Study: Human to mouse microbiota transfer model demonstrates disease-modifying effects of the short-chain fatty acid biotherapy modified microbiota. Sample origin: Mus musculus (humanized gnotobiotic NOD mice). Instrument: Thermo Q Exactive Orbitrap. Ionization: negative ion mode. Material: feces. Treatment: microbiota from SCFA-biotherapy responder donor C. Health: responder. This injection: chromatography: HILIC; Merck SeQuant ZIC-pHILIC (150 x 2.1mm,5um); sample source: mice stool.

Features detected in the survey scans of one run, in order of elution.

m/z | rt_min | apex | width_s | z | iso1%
551.4672 | 3.13 | 3.6e5 | 6 | - | -
187.0974 | 3.13 | 2.6e5 | 5 | - | -
461.2488 | 3.14 | 1.9e6 | 16 | 2 | 62
463.2889 | 3.14 | 1.8e6 | 14 | - | -
575.4668 | 3.14 | 1.5e6 | 12 | - | -
527.3042 | 3.14 | 1.3e6 | 12 | - | -
557.4565 | 3.14 | 1.2e6 | 11 | 1 | 42
538.4480 | 3.14 | 7.5e5 | 9 | - | -
375.2569 | 3.14 | 7.1e5 | 5 | - | -
366.3456 | 3.14 | 7.0e5 | 5 | - | -
453.8597 | 3.14 | 6.7e5 | 6 | - | -
294.2200 | 3.14 | 5.4e5 | 6 | - | -
486.2566 | 3.14 | 5.4e5 | 7 | - | -
355.3214 | 3.14 | 4.8e5 | 4 | - | -
351.3268 | 3.14 | 4.2e5 | 4 | - | -
315.6431 | 3.14 | 3.7e5 | 7 | - | -
653.5095 | 3.16 | 1.9e6 | 13 | 1 | 39
552.4628 | 3.16 | 1.8e6 | 11 | - | -
566.4790 | 3.16 | 1.2e6 | 12 | - | -
625.4777 | 3.16 | 9.6e5 | 7 | - | -
589.4444 | 3.16 | 7.9e5 | 6 | - | -
583.4581 | 3.16 | 5.6e5 | 5 | - | -
602.4445 | 3.16 | 5.2e5 | 10 | - | -
478.3073 | 3.17 | 2.0e6 | 15 | - | -
595.4920 | 3.17 | 9.9e5 | 9 | - | -
338.3147 | 3.19 | 1.3e6 | 5 | - | -
525.3242 | 3.21 | 1.4e6 | 6 | - | -
445.3674 | 3.21 | 1.3e6 | 5 | - | -
339.1996 | 3.21 | 1.2e6 | 8 | - | -
459.3450 | 3.22 | 9.8e5 | 7 | - | -
574.4532 | 3.24 | 2.1e6 | 10 | - | -
339.3267 | 3.24 | 1.9e6 | 12 | - | -
325.1840 | 3.28 | 2.2e6 | 7 | - | -
297.1531 | 3.31 | 2.3e6 | 5 | - | -
510.2894 | 3.75 | 2.5e6 | 5 | - | -
491.2769 | 3.78 | 2.5e6 | 22 | - | -
493.3316 | 3.79 | 2.5e6 | 11 | - | -
247.1623 | 3.79 | 2.3e6 | 11 | - | -
316.1349 | 3.87 | 2.2e6 | 5 | - | -
369.2641 | 3.88 | 2.2e6 | 5 | - | -
582.3404 | 3.90 | 2.5e6 | 28 | - | -
465.2696 | 3.90 | 1.8e6 | 9 | - | -
494.2964 | 3.91 | 2.5e6 | 14 | - | -
185.1544 | 3.91 | 2.3e6 | 6 | - | -
455.3174 | 3.91 | 2.2e6 | 7 | - | -
263.1305 | 3.93 | 1.7e6 | 6 | - | -
479.3193 | 3.94 | 2.2e6 | 7 | - | -
187.0971 | 3.94 | 1.9e6 | 13 | - | -
375.2905 | 3.96 | 2.5e6 | 15 | - | -
225.1603 | 3.96 | 1.8e6 | 7 | - | -
294.2158 | 3.97 | 2.0e6 | 5 | - | -
399.2753 | 4.02 | 1.8e6 | 8 | - | -
570.3140 | 4.03 | 2.3e6 | 11 | - | -
283.2065 | 4.05 | 2.3e6 | 18 | - | -
482.3031 | 4.05 | 2.0e6 | 8 | - | -
469.2571 | 4.07 | 2.4e6 | 17 | - | -
462.2981 | 4.07 | 2.3e6 | 18 | - | -
390.2731 | 4.07 | 2.2e6 | 12 | - | -
199.1339 | 4.10 | 2.3e6 | 39 | - | -
584.3551 | 4.10 | 2.1e6 | 14 | - | -
483.2752 | 4.10 | 2.1e6 | 9 | - | -
330.2357 | 4.10 | 1.7e6 | 9 | - | -
275.1485 | 4.16 | 2.6e6 | 21 | - | -
487.3075 | 4.17 | 2.2e6 | 28 | - | -
631.4924 | 4.19 | 1.7e6 | 7 | - | -
316.2574 | 4.20 | 2.3e6 | 13 | - | -
409.2219 | 4.20 | 1.9e6 | 7 | - | -
532.3025 | 4.20 | 1.7e6 | 5 | - | -
382.1690 | 4.22 | 2.1e6 | 23 | - | -
518.3202 | 4.22 | 2.0e6 | 12 | - | -
277.1742 | 4.22 | 1.9e6 | 6 | - | -
94.9804 | 4.22 | 1.8e6 | 37 | - | -
311.1864 | 4.23 | 2.1e6 | 5 | - | -
581.3253 | 4.23 | 1.9e6 | 8 | - | -
330.2354 | 4.23 | 1.7e6 | 7 | - | -
187.0970 | 4.23 | 1.6e6 | 9 | - | -
92.0657 | 4.23 | 1.5e6 | 26 | - | -
227.2126 | 4.25 | 2.1e6 | 9 | - | -
328.2203 | 4.25 | 1.2e6 | 10 | - | -
375.2911 | 4.26 | 2.5e6 | 15 | - | -
528.2638 | 4.26 | 1.7e6 | 9 | - | -
408.1482 | 4.28 | 2.4e6 | 18 | - | -
294.2155 | 4.28 | 1.5e6 | 7 | - | -
582.2816 | 4.29 | 2.4e6 | 12 | - | -
315.1273 | 4.29 | 2.3e6 | 29 | - | -
278.1814 | 4.29 | 1.6e6 | 6 | - | -
195.0860 | 4.31 | 2.5e6 | 24 | - | -
650.3481 | 4.31 | 2.4e6 | 27 | - | -
462.2980 | 4.31 | 2.2e6 | 23 | - | -
457.3362 | 4.31 | 1.9e6 | 25 | - | -
570.3123 | 4.34 | 2.4e6 | 15 | - | -
394.2277 | 4.35 | 2.5e6 | 10 | - | -
504.3398 | 4.35 | 2.0e6 | 13 | - | -
277.2013 | 4.37 | 2.1e6 | 24 | - | -
324.1274 | 4.37 | 1.7e6 | 9 | - | -
459.2765 | 4.38 | 1.6e6 | 6 | - | -
455.3163 | 4.40 | 2.6e6 | 40 | - | -
517.2848 | 4.40 | 2.3e6 | 26 | - | -
267.6346 | 4.40 | 2.2e6 | 33 | - | -
219.1753 | 4.41 | 2.4e6 | 42 | - | -
582.3388 | 4.41 | 1.8e6 | 12 | - | -
227.1289 | 4.41 | 1.3e6 | 6 | - | -
316.1352 | 4.44 | 2.4e6 | 28 | - | -
501.3573 | 4.44 | 2.2e6 | 30 | - | -
327.2530 | 4.44 | 2.1e6 | 7 | - | -
459.3755 | 4.46 | 1.8e6 | 19 | - | -
517.3521 | 4.46 | 1.7e6 | 16 | - | -
490.3607 | 4.47 | 2.6e6 | 22 | - | -
449.3266 | 4.47 | 2.5e6 | 23 | - | -
408.2079 | 4.47 | 1.3e6 | 10 | - | -
221.0275 | 4.49 | 2.0e6 | 18 | - | -
197.1184 | 4.49 | 1.8e6 | 20 | - | -
390.2726 | 4.49 | 1.5e6 | 9 | - | -
637.5387 | 4.50 | 1.6e6 | 11 | - | -
340.1590 | 4.52 | 2.5e6 | 46 | - | -
277.1562 | 4.52 | 2.2e6 | 12 | - | -
589.3014 | 4.52 | 2.2e6 | 14 | - | -
582.2833 | 4.52 | 2.1e6 | 9 | - | -
283.2061 | 4.52 | 2.1e6 | 6 | - | -
461.3631 | 4.52 | 1.4e6 | 11 | - | -
480.3091 | 4.53 | 2.2e6 | 10 | - | -
305.1071 | 4.53 | 1.9e6 | 14 | - | -
584.3562 | 4.53 | 1.8e6 | 6 | - | -
440.2679 | 4.55 | 2.3e6 | 24 | - | -
301.1431 | 4.55 | 2.2e6 | 5 | - | -
442.2805 | 4.56 | 2.3e6 | 8 | - | -
522.2444 | 4.56 | 1.8e6 | 6 | - | -
279.1746 | 4.58 | 2.6e6 | 11 | - | -
281.2162 | 4.58 | 2.6e6 | 7 | - | -
471.3120 | 4.58 | 2.6e6 | 37 | - | -
411.1624 | 4.58 | 1.7e6 | 16 | - | -
475.3710 | 4.58 | 1.5e6 | 10 | - | -
380.1753 | 4.59 | 2.4e6 | 17 | - | -
235.0431 | 4.59 | 1.8e6 | 17 | - | -
361.1803 | 4.59 | 1.6e6 | 10 | - | -
911.4866 | 4.59 | 1.2e6 | 9 | - | -
519.3267 | 4.61 | 2.2e6 | 23 | - | -
281.1975 | 4.61 | 1.9e6 | 8 | - | -
447.3119 | 4.61 | 1.9e6 | 9 | - | -
242.1757 | 4.61 | 1.3e6 | 8 | - | -
316.2576 | 4.61 | 1.3e6 | 8 | - | -
129.0556 | 4.62 | 2.4e6 | 6 | - | -
328.2197 | 4.62 | 1.8e6 | 14 | - | -
92.0654 | 4.62 | 1.2e6 | 15 | - | -
292.1471 | 4.64 | 2.6e6 | 8 | - | -
115.0763 | 4.64 | 2.0e6 | 8 | - | -
389.2072 | 4.65 | 2.4e6 | 12 | - | -
253.0718 | 4.65 | 1.2e6 | 19 | - | -
211.0977 | 4.67 | 1.4e6 | 22 | - | -
520.8323 | 4.68 | 2.4e6 | 18 | - | -
450.2969 | 4.68 | 2.2e6 | 15 | - | -
565.3236 | 4.68 | 2.0e6 | 8 | - | -
233.1155 | 4.68 | 1.6e6 | 6 | - | -
417.2488 | 4.68 | 1.5e6 | 6 | - | -
237.1244 | 4.68 | 1.2e6 | 13 | - | -
373.2590 | 4.70 | 2.6e6 | 39 | - | -
200.5941 | 4.70 | 2.5e6 | 9 | - | -
355.2124 | 4.70 | 2.3e6 | 5 | - | -
402.1952 | 4.70 | 2.3e6 | 8 | - | -
432.2422 | 4.70 | 2.1e6 | 5 | - | -
264.1385 | 4.70 | 2.1e6 | 24 | - | -
326.1723 | 4.70 | 1.9e6 | 22 | - | -
327.1807 | 4.70 | 1.9e6 | 8 | - | -
397.2045 | 4.70 | 1.7e6 | 7 | - | -
371.2431 | 4.70 | 1.6e6 | 15 | - | -
430.2258 | 4.70 | 1.6e6 | 14 | - | -
353.1966 | 4.70 | 1.6e6 | 11 | - | -
120.0123 | 4.70 | 1.5e6 | 5 | - | -
303.1539 | 4.70 | 1.4e6 | 11 | - | -
183.1024 | 4.71 | 2.6e6 | 13 | - | -
275.1313 | 4.71 | 2.6e6 | 5 | - | -
471.2415 | 4.71 | 2.6e6 | 10 | - | -
583.2923 | 4.71 | 2.6e6 | 18 | - | -
233.6044 | 4.71 | 2.5e6 | 6 | - | -
512.3327 | 4.71 | 2.4e6 | 19 | - | -
202.1289 | 4.71 | 2.3e6 | 5 | - | -
1059.4973 | 4.71 | 2.1e6 | 5 | - | -
466.2923 | 4.71 | 2.0e6 | 5 | - | -
185.1183 | 4.71 | 1.8e6 | 5 | - | -
400.1811 | 4.71 | 1.7e6 | 5 | - | -
374.1705 | 4.71 | 1.6e6 | 6 | - | -
202.0760 | 4.71 | 1.6e6 | 5 | - | -
241.1156 | 4.71 | 1.5e6 | 6 | - | -
233.1022 | 4.71 | 1.3e6 | 10 | - | -
95.9520 | 4.71 | 1.1e6 | 13 | - | -
203.0837 | 4.73 | 2.5e6 | 10 | - | -
297.1692 | 4.73 | 2.0e6 | 28 | - | -
271.1288 | 4.73 | 1.8e6 | 8 | - | -
365.1969 | 4.73 | 1.8e6 | 10 | - | -
582.2805 | 4.73 | 1.2e6 | 8 | - | -
408.1477 | 4.74 | 2.4e6 | 10 | - | -
224.6086 | 4.74 | 1.5e6 | 7 | - | -
552.2672 | 4.74 | 1.4e6 | 16 | - | -
554.3217 | 4.74 | 9.8e5 | 13 | - | -
113.9889 | 4.76 | 8.7e5 | 7 | - | -
395.1647 | 4.77 | 1.6e6 | 6 | - | -
394.1326 | 4.77 | 1.3e6 | 5 | - | -
100.9855 | 4.77 | 1.0e6 | 5 | - | -
225.1607 | 4.79 | 1.3e6 | 13 | - | -
112.9815 | 4.79 | 1.0e6 | 6 | - | -
